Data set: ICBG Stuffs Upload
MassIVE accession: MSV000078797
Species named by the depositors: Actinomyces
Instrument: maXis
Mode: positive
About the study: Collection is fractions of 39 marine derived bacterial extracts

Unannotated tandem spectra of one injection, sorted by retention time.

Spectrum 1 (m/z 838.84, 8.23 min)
m/z (Th)  RA
148.30  9.19
158.96  16.11
226.95  100.00
227.95  9.19
294.94  21.31
362.92  27.73
388.88  9.19
424.25  9.19
430.92  16.81
431.92  12.30

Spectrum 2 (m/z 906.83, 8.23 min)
m/z (Th)  RA
158.96  23.85
226.95  100.00
227.96  13.01
228.95  21.45
271.79  12.77
294.94  18.80
362.92  34.23
371.16  12.77
430.92  33.25
636.99  13.98

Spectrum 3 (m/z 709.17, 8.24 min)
m/z (Th)  RA
301.22  45.97
371.16  35.40
620.80  38.50
687.47  44.73
707.17  100.00
707.22  40.99
707.46  39.75
707.55  39.14
707.60  37.89
709.17  81.35

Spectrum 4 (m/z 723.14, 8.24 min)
m/z (Th)  RA
100.05  31.15
136.01  26.98
147.00  25.12
158.96  25.59
226.95  39.53
623.39  24.65
685.43  100.00
686.44  51.61
698.77  27.44
720.47  32.10

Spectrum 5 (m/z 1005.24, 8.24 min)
m/z (Th)  RA
212.62  38.53
226.95  43.70
260.18  40.75
275.13  37.77
459.30  39.26
520.81  47.41
638.79  42.97
1003.25  39.99
1005.22  100.00
1005.26  54.05

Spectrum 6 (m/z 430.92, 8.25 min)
m/z (Th)  RA
90.98  35.55
108.02  39.26
158.96  100.00
158.98  29.64
205.05  30.37
253.14  34.08
333.22  31.10
339.17  32.59
429.31  30.37
431.28  52.59

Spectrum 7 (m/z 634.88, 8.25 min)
m/z (Th)  RA
151.09  37.94
158.96  100.00
162.99  39.99
179.95  44.14
226.95  100.00
227.95  38.62
434.28  39.99
632.44  42.07
635.11  33.79
635.13  35.86

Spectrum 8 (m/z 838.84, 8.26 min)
m/z (Th)  RA
137.06  16.13
158.87  16.13
158.97  53.08
188.31  17.88
226.95  100.00
294.93  35.77
362.92  75.10
502.80  16.13
502.91  16.42
580.08  17.00

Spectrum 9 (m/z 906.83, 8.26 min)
m/z (Th)  RA
62.18  18.47
158.96  51.56
226.95  100.00
362.92  66.21
416.08  16.72
430.91  24.74
430.95  17.08
438.19  22.30
854.08  17.08
904.64  23.69

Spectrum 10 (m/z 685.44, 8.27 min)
m/z (Th)  RA
95.40  2.54
267.15  2.54
624.51  2.71
682.21  2.75
683.62  4.68
685.23  2.84
685.33  2.54
685.44  100.00
685.54  5.69
685.72  2.49

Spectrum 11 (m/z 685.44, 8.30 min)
m/z (Th)  RA
481.25  2.90
520.28  2.75
557.04  2.80
682.80  3.96
682.90  2.66
683.43  2.80
683.47  3.14
683.60  2.90
685.44  100.00
685.57  5.70

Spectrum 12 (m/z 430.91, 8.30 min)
m/z (Th)  RA
77.84  24.67
145.43  100.00
158.96  74.71
195.45  28.69
226.95  33.35
247.13  22.01
341.18  24.01
385.61  24.67
421.23  24.67
429.31  28.69

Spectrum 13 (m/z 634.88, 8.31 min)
m/z (Th)  RA
113.17  24.32
158.96  47.46
222.90  20.00
226.95  100.00
267.15  19.60
269.13  20.00
437.18  19.21
585.63  21.57
632.41  27.83
634.51  21.96

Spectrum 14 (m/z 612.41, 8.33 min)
m/z (Th)  RA
135.00  18.25
221.07  17.46
226.96  24.60
342.01  17.46
402.01  19.84
590.39  21.83
609.94  19.84
610.39  18.65
612.42  100.00
612.53  28.17

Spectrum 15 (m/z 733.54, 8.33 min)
m/z (Th)  RA
158.97  37.50
226.95  40.19
320.87  22.33
434.88  24.11
539.53  25.44
691.80  25.44
699.98  37.06
731.77  22.33
733.38  27.69
733.54  100.00

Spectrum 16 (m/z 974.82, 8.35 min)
m/z (Th)  RA
158.96  64.01
226.95  100.00
294.94  34.77
310.14  38.40
362.92  63.43
368.33  33.54
430.91  67.09
488.86  32.93
566.88  54.25
592.78  29.27

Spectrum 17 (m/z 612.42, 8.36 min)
m/z (Th)  RA
135.01  18.90
158.96  33.86
203.06  19.29
283.26  19.29
299.09  25.20
561.34  20.08
576.38  18.51
609.08  20.86
609.42  20.47
612.41  100.00

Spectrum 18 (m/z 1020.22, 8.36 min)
m/z (Th)  RA
95.01  26.76
201.95  20.17
226.95  100.00
251.09  20.17
341.20  23.05
369.18  25.93
400.91  21.81
430.97  20.98
479.36  20.58
1020.22  24.69

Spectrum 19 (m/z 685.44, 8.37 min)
m/z (Th)  RA
158.97  13.12
301.21  7.90
402.84  6.83
621.45  6.30
641.80  6.30
659.08  6.40
683.44  7.26
683.61  12.27
685.44  100.00
685.53  23.05

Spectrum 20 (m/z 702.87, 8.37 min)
m/z (Th)  RA
52.14  13.94
94.32  12.39
158.96  37.38
162.71  12.61
226.95  100.00
336.21  13.94
448.31  13.72
591.42  15.04
699.95  15.71
700.48  16.59

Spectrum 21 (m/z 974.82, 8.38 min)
m/z (Th)  RA
226.95  100.00
247.19  23.54
294.94  31.10
297.11  23.54
362.92  77.73
430.91  44.95
430.96  23.54
431.92  31.52
510.39  23.11
631.54  23.95

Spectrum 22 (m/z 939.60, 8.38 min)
m/z (Th)  RA
105.16  25.00
226.95  54.98
277.18  26.49
321.87  24.00
430.91  47.51
460.88  26.49
598.43  24.50
728.76  26.00
939.60  100.00
939.72  25.49

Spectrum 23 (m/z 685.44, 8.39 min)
m/z (Th)  RA
175.01  8.17
198.47  6.77
226.95  7.79
399.24  6.51
452.29  6.38
636.34  9.58
649.44  7.66
682.86  7.03
685.34  6.90
685.44  100.00

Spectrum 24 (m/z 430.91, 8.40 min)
m/z (Th)  RA
79.33  21.68
116.61  17.74
123.07  24.63
128.42  25.61
141.08  25.61
158.97  100.00
159.12  17.24
226.96  34.47
227.95  19.70
299.21  15.27

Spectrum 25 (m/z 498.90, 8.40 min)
m/z (Th)  RA
116.05  24.88
148.34  21.53
156.15  25.37
158.96  100.00
162.95  24.40
168.52  22.01
226.95  41.14
250.63  24.40
263.13  21.53
497.26  28.71

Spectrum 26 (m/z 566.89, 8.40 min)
m/z (Th)  RA
158.96  74.32
160.30  20.56
226.95  100.00
294.93  18.97
508.89  22.13
514.80  23.32
546.34  20.15
563.40  18.18
563.42  25.29
567.22  21.34

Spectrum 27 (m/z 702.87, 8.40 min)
m/z (Th)  RA
90.97  18.02
135.01  19.87
158.96  54.35
223.15  16.77
226.95  100.00
298.92  17.70
329.21  17.70
438.83  18.02
683.15  18.32
699.60  19.25

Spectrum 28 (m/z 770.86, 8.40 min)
m/z (Th)  RA
80.87  12.44
128.53  14.55
158.96  17.83
226.95  100.00
362.93  26.05
430.91  22.77
461.35  12.44
629.93  14.32
702.94  13.85
737.04  15.97

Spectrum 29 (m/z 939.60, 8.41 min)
m/z (Th)  RA
120.15  15.34
158.97  23.01
226.95  50.44
277.17  15.34
343.48  17.41
357.25  15.04
430.91  14.75
430.95  19.76
661.27  16.22
939.59  100.00

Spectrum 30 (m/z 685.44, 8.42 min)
m/z (Th)  RA
128.86  5.73
323.18  5.84
468.30  6.87
498.79  6.65
682.49  6.53
683.52  9.16
685.44  100.00
685.53  8.59
685.61  13.06
685.73  7.67

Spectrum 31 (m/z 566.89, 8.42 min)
m/z (Th)  RA
158.96  53.47
159.98  15.70
226.95  100.00
226.99  15.11
289.15  14.54
298.93  14.54
373.28  15.99
421.24  15.41
430.64  14.54
460.85  15.41

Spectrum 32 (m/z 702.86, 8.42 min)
m/z (Th)  RA
113.49  13.79
158.96  63.67
226.95  100.00
236.13  10.80
328.22  11.04
556.51  11.04
676.73  14.71
678.79  10.80
700.48  14.03
702.65  14.48

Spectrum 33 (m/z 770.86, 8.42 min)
m/z (Th)  RA
158.96  38.87
186.12  11.96
187.73  10.10
226.95  100.00
227.95  14.39
228.01  13.65
240.92  10.47
294.93  13.65
362.24  10.47
362.93  20.19

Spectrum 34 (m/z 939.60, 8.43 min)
m/z (Th)  RA
98.95  21.86
141.90  23.72
158.96  43.73
200.02  23.72
226.95  33.50
476.20  23.72
583.35  22.33
609.55  21.86
661.40  26.05
939.60  100.00

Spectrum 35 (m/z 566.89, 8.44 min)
m/z (Th)  RA
101.93  22.86
158.97  100.00
162.95  19.38
166.96  18.99
226.85  18.99
226.95  79.05
230.93  30.22
445.26  19.76
563.36  22.09
566.61  21.31

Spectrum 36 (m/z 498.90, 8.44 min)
m/z (Th)  RA
53.34  25.29
158.96  100.00
226.96  34.28
246.94  26.42
298.90  24.72
316.17  29.22
393.24  25.85
457.40  24.72
491.65  25.85
496.31  25.85

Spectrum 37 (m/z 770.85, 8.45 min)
m/z (Th)  RA
66.21  17.94
158.07  16.24
158.97  44.43
226.95  100.00
294.55  18.80
294.94  19.37
362.92  19.37
736.01  17.66
740.93  17.38
767.63  19.65

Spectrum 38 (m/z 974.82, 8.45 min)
m/z (Th)  RA
149.02  14.65
158.96  35.50
226.95  100.00
234.07  14.65
294.95  18.59
305.61  16.61
362.93  29.86
430.91  43.38
439.16  15.77
498.91  22.81

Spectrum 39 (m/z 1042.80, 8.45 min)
m/z (Th)  RA
226.95  100.00
227.95  26.86
331.22  25.93
362.93  37.96
430.91  34.72
431.93  28.25
495.47  25.00
498.90  34.72
702.84  26.86
797.73  26.39

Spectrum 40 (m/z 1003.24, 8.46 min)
m/z (Th)  RA
218.13  31.37
226.95  100.00
320.87  33.33
327.41  32.69
339.18  35.94
505.82  33.33
737.65  38.57
957.44  33.33
1003.16  39.87
1003.24  53.61

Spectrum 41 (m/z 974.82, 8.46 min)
m/z (Th)  RA
158.71  27.47
158.96  26.12
226.95  100.00
362.93  80.62
430.91  90.09
498.89  24.78
498.94  25.68
640.81  28.37
748.92  23.88
908.87  24.78

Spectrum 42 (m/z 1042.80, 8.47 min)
m/z (Th)  RA
133.81  22.89
226.95  100.00
331.43  21.29
362.93  48.19
371.18  20.48
430.91  55.03
566.90  22.89
634.87  26.51
685.43  25.71
705.78  20.48

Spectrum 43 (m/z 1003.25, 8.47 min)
m/z (Th)  RA
64.64  35.23
117.50  26.15
153.05  26.71
195.05  27.27
226.95  39.21
227.05  33.52
270.88  28.98
498.89  26.71
896.75  27.27
1003.24  100.00

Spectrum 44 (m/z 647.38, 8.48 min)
m/z (Th)  RA
61.92  55.76
242.86  52.88
391.23  50.00
443.20  47.12
624.44  50.98
626.09  62.50
644.11  50.00
645.20  59.62
645.48  100.00
647.48  51.90

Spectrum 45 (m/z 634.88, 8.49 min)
m/z (Th)  RA
113.20  24.76
158.96  100.00
168.29  28.10
226.95  90.97
226.99  25.24
227.95  29.52
333.24  24.76
590.40  26.66
599.90  25.71
632.43  35.23

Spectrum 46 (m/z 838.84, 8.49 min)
m/z (Th)  RA
49.94  8.97
131.63  7.50
144.75  11.18
158.96  20.45
164.61  7.35
226.95  100.00
294.93  9.85
364.92  9.41
415.16  7.65
430.91  16.03

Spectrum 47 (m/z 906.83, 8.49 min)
m/z (Th)  RA
46.00  20.59
158.96  24.27
159.24  23.16
226.95  100.00
241.15  20.59
294.95  19.85
362.93  56.98
362.98  19.48
430.91  48.54
498.89  27.56

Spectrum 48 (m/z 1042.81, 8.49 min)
m/z (Th)  RA
103.19  15.95
128.95  16.26
158.96  16.26
225.43  16.26
226.95  100.00
227.95  15.95
230.93  15.95
362.92  24.54
430.91  25.46
762.24  18.10

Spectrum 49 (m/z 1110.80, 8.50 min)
m/z (Th)  RA
135.01  12.70
226.95  100.00
294.93  12.24
362.92  27.66
362.97  12.93
430.92  28.34
498.90  13.15
634.91  11.57
691.42  11.79
1110.47  11.79

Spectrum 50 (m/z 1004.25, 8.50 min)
m/z (Th)  RA
158.97  46.61
226.95  100.00
227.95  71.83
253.88  47.58
270.97  52.44
339.24  49.51
362.92  58.25
391.18  55.32
430.91  56.30
1004.25  73.78

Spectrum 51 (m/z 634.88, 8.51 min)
m/z (Th)  RA
80.85  16.03
122.53  15.43
158.96  50.73
226.95  100.00
359.21  14.83
362.92  18.69
616.39  17.21
631.59  15.43
632.42  24.93
635.01  16.61

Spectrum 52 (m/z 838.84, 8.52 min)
m/z (Th)  RA
50.62  7.42
90.98  7.42
158.96  28.49
159.22  9.50
161.01  11.87
216.92  9.05
226.95  100.00
362.92  28.05
430.91  19.29
600.27  7.86

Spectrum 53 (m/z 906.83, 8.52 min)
m/z (Th)  RA
104.05  9.80
104.28  11.37
158.97  16.08
190.13  10.98
226.95  100.00
226.98  9.80
309.95  10.00
362.92  34.11
430.91  18.63
715.59  10.39

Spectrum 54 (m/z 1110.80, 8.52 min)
m/z (Th)  RA
158.96  30.69
226.95  100.00
227.94  20.46
294.92  22.73
362.93  26.51
430.90  49.61
443.35  21.59
498.89  38.26
513.19  18.95
566.90  67.43

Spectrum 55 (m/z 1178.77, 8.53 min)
m/z (Th)  RA
226.95  100.00
286.11  31.20
362.92  55.52
430.91  56.88
498.89  33.94
566.89  39.45
629.77  24.32
634.89  36.69
702.85  31.20
737.57  24.77

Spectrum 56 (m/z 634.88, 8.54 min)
m/z (Th)  RA
133.29  15.50
158.97  80.71
159.97  15.82
226.95  100.00
228.95  16.77
588.37  15.82
592.06  16.14
595.34  19.62
601.35  19.62
632.43  29.42

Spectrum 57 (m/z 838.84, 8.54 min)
m/z (Th)  RA
158.97  20.45
226.95  100.00
227.02  10.86
227.96  10.86
305.21  9.76
337.72  9.76
362.93  33.69
430.91  38.11
714.34  9.94
838.67  11.24

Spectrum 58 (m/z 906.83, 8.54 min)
m/z (Th)  RA
94.56  18.29
110.54  19.43
158.96  24.28
226.95  100.00
294.93  39.43
362.92  52.29
430.91  35.72
610.85  16.58
657.53  14.86
903.71  16.58

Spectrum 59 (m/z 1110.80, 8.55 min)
m/z (Th)  RA
158.96  29.66
226.95  100.00
227.95  26.34
242.93  20.00
362.92  28.66
363.97  21.34
498.91  25.66
682.71  20.34
686.44  23.00
738.81  25.00

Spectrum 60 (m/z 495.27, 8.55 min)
m/z (Th)  RA
78.31  49.61
140.96  34.40
158.96  100.00
162.94  41.60
179.89  37.60
226.95  64.79
226.98  48.00
358.15  39.99
369.87  35.21
495.27  52.00

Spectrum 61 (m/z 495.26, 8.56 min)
m/z (Th)  RA
126.54  17.35
158.96  100.00
226.94  23.29
230.96  20.54
369.18  19.63
430.28  27.39
474.49  20.09
493.23  16.89
493.32  29.22
495.27  44.75

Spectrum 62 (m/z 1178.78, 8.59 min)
m/z (Th)  RA
90.97  33.15
135.01  26.64
226.95  74.46
311.05  30.44
362.92  32.62
430.92  100.00
498.90  38.04
558.92  28.27
566.87  34.23
614.79  27.71

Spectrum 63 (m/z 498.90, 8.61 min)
m/z (Th)  RA
90.98  20.78
141.39  21.74
158.96  100.00
158.99  20.78
184.89  23.19
226.95  50.24
371.16  24.63
462.27  23.67
496.81  27.54
497.31  23.67

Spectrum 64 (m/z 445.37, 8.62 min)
m/z (Th)  RA
103.01  26.66
120.01  33.33
158.96  22.22
203.71  27.78
244.89  23.33
330.89  23.33
350.81  22.78
375.21  23.33
412.07  23.33
445.36  100.00

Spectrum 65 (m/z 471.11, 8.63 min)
m/z (Th)  RA
116.05  21.19
128.14  18.21
132.45  17.85
163.29  23.43
172.12  100.00
173.12  23.43
199.62  20.45
259.17  18.59
415.27  19.34
471.10  18.96

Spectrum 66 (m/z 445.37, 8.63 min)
m/z (Th)  RA
137.05  25.93
196.00  24.69
214.14  25.93
280.75  29.00
392.64  29.00
404.35  27.15
418.30  25.93
433.03  25.32
443.31  30.25
445.36  100.00

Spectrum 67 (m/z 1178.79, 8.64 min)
m/z (Th)  RA
94.67  19.65
175.99  23.50
226.95  100.00
292.70  25.63
362.92  86.77
430.92  29.91
603.77  20.08
685.50  21.79
771.88  24.35
796.88  28.64

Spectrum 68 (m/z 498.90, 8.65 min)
m/z (Th)  RA
90.98  19.51
158.96  100.00
226.95  28.22
233.14  17.02
353.22  16.60
370.30  18.26
449.77  17.43
482.82  18.26
496.33  19.92
497.38  24.90

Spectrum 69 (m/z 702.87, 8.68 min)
m/z (Th)  RA
90.22  13.01
129.99  12.43
158.96  67.77
226.95  100.00
366.88  12.82
503.42  12.04
658.74  12.62
674.13  12.62
686.19  11.65
700.62  14.95

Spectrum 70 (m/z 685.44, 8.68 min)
m/z (Th)  RA
226.95  18.81
290.11  20.91
400.99  18.47
427.34  18.47
624.82  18.47
671.70  19.51
683.58  19.86
685.43  100.00
685.50  38.33
685.63  26.12

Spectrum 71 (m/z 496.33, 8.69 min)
m/z (Th)  RA
78.13  45.19
90.98  46.14
158.96  100.00
226.96  51.90
294.94  44.24
305.16  50.00
331.20  50.00
489.31  46.14
494.32  50.98
496.32  84.62

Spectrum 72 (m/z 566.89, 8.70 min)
m/z (Th)  RA
57.09  20.00
127.63  30.81
156.93  19.20
158.96  88.82
160.97  24.00
213.07  18.80
226.95  100.00
227.96  21.20
497.18  18.01
564.82  24.80

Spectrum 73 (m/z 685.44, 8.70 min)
m/z (Th)  RA
140.63  12.76
158.96  12.52
166.62  12.52
226.95  16.77
334.79  14.32
682.61  19.69
683.44  14.10
683.62  15.44
685.44  100.00
685.66  13.20

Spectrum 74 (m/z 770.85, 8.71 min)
m/z (Th)  RA
81.62  15.70
151.11  14.33
158.97  100.00
191.75  16.81
205.09  14.33
226.95  91.16
227.95  22.03
362.94  19.29
745.85  14.60
767.70  20.39

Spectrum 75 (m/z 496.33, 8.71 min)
m/z (Th)  RA
48.06  22.74
94.43  25.32
95.16  21.89
149.30  27.47
158.96  100.00
162.94  25.32
226.95  30.47
235.10  19.31
269.07  21.03
493.32  32.62

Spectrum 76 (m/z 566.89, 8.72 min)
m/z (Th)  RA
58.34  18.09
153.48  20.21
158.96  100.00
226.95  62.74
262.89  19.86
302.99  18.44
329.18  17.72
499.39  18.09
564.38  27.29
565.32  18.80

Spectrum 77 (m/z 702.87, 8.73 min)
m/z (Th)  RA
90.98  20.91
123.05  11.98
158.96  62.11
159.97  13.72
162.05  12.20
162.94  12.63
175.96  13.94
186.32  13.51
226.95  100.00
294.94  15.91

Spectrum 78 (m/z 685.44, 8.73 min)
m/z (Th)  RA
140.96  23.41
208.89  23.41
226.95  28.98
623.60  26.20
666.49  26.20
683.59  25.81
683.63  56.74
685.43  100.00
685.51  31.74
685.55  30.57

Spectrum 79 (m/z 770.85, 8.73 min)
m/z (Th)  RA
49.91  13.40
158.97  56.69
226.95  100.00
294.93  22.19
362.92  30.54
427.31  12.52
430.90  13.84
667.54  11.65
767.64  13.84
768.63  12.74

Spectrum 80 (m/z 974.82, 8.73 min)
m/z (Th)  RA
158.96  24.17
182.38  9.89
226.95  100.00
272.96  10.99
341.34  10.77
362.93  21.31
371.85  10.11
430.91  54.93
445.36  12.52
653.30  10.99

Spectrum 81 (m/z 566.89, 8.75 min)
m/z (Th)  RA
158.96  47.07
184.89  12.27
226.95  100.00
230.92  12.02
265.14  12.27
298.91  11.77
495.28  21.23
501.46  12.27
563.37  17.65
566.69  14.58

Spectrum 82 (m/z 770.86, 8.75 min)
m/z (Th)  RA
47.06  11.68
158.97  26.95
226.95  100.00
227.95  16.56
294.94  18.04
362.93  32.91
419.21  12.32
606.87  13.59
767.66  19.10
768.65  25.68

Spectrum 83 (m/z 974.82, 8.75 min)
m/z (Th)  RA
158.96  38.26
226.95  100.00
294.94  47.00
352.06  23.50
362.92  70.51
364.89  23.50
430.92  57.13
431.91  23.05
498.91  21.66
531.37  23.05

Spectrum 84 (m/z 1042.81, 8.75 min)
m/z (Th)  RA
158.97  22.44
177.13  15.52
213.31  14.12
221.13  18.29
226.95  100.00
294.93  20.50
362.93  30.47
430.92  35.74
498.91  21.33
685.44  23.55

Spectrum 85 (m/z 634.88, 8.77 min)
m/z (Th)  RA
118.59  8.46
158.96  49.41
226.95  100.00
227.96  9.12
233.01  8.46
632.38  9.45
633.15  36.99
634.74  17.41
635.04  8.79
635.14  10.28

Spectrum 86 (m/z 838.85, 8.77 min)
m/z (Th)  RA
158.96  38.53
171.67  12.77
173.02  10.18
226.95  100.00
227.95  19.17
294.93  17.57
362.92  41.53
366.89  9.98
430.91  17.57
838.59  19.76

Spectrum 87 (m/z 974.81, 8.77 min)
m/z (Th)  RA
47.09  11.05
56.11  10.47
68.44  9.88
81.09  10.08
226.95  100.00
294.94  13.18
362.93  42.63
430.91  37.01
566.89  11.63
843.55  10.08

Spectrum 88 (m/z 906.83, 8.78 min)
m/z (Th)  RA
63.38  13.32
128.67  13.84
158.96  31.59
226.95  100.00
362.93  26.10
430.91  21.41
509.32  13.05
600.73  13.32
615.83  16.46
656.80  14.36

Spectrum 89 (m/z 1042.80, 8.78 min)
m/z (Th)  RA
59.73  38.70
90.98  30.66
158.96  32.67
173.88  28.64
226.95  100.00
362.47  26.64
362.92  47.73
430.91  89.45
548.34  28.64
719.47  27.12

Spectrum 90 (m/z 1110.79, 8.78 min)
m/z (Th)  RA
118.80  19.93
158.96  42.24
174.94  20.28
226.95  100.00
362.92  63.53
498.94  27.37
566.90  25.00
634.86  42.58
1012.72  19.26
1110.75  21.62

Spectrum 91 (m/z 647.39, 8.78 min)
m/z (Th)  RA
68.14  39.06
115.09  36.43
158.96  55.62
162.94  35.11
205.12  41.72
226.95  45.70
312.88  36.43
613.43  39.06
645.49  36.43
647.39  100.00

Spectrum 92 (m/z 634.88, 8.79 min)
m/z (Th)  RA
51.07  20.00
158.96  86.33
172.11  20.70
214.16  17.90
226.95  100.00
230.93  22.11
270.91  18.95
404.26  17.54
599.38  23.86
633.14  24.21

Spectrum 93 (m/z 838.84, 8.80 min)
m/z (Th)  RA
158.96  19.45
226.95  100.00
320.13  9.81
323.14  9.12
362.93  31.15
388.91  10.16
430.92  14.81
431.93  12.05
772.50  9.47
836.54  9.99

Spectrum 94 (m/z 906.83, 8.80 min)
m/z (Th)  RA
48.04  9.74
100.41  9.91
158.97  31.15
226.95  100.00
228.96  10.97
362.92  19.64
430.92  15.04
431.92  11.86
498.90  9.74
642.78  9.91

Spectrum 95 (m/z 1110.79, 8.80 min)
m/z (Th)  RA
46.41  26.90
132.26  30.96
158.97  40.60
226.95  100.00
363.92  26.90
430.91  56.35
431.83  29.44
635.87  25.88
660.44  34.52
702.86  31.47

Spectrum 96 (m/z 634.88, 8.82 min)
m/z (Th)  RA
91.98  16.52
135.08  17.76
141.42  21.80
158.97  42.36
178.36  16.20
224.02  15.89
226.95  100.00
283.26  16.52
368.00  16.20
632.54  15.89

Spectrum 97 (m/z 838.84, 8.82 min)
m/z (Th)  RA
158.96  36.94
226.53  9.96
226.95  100.00
362.92  30.30
430.92  17.22
446.88  10.38
566.88  12.24
577.82  11.21
648.87  9.75
836.51  9.55

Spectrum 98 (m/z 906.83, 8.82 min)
m/z (Th)  RA
58.34  10.60
158.96  60.60
226.95  100.00
362.93  29.74
363.93  9.67
430.51  9.67
430.91  11.71
431.85  10.03
498.90  10.97
902.72  10.60

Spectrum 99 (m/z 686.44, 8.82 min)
m/z (Th)  RA
55.27  22.84
158.96  32.43
219.09  23.75
321.17  25.11
325.99  38.81
669.52  24.65
684.39  32.87
684.43  29.22
686.44  100.00
686.78  25.57

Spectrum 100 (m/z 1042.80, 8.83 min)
m/z (Th)  RA
127.89  18.91
158.97  23.72
226.95  100.00
362.92  34.94
430.91  48.71
498.90  27.25
686.45  17.63
905.08  15.71
905.73  16.99
975.90  16.99
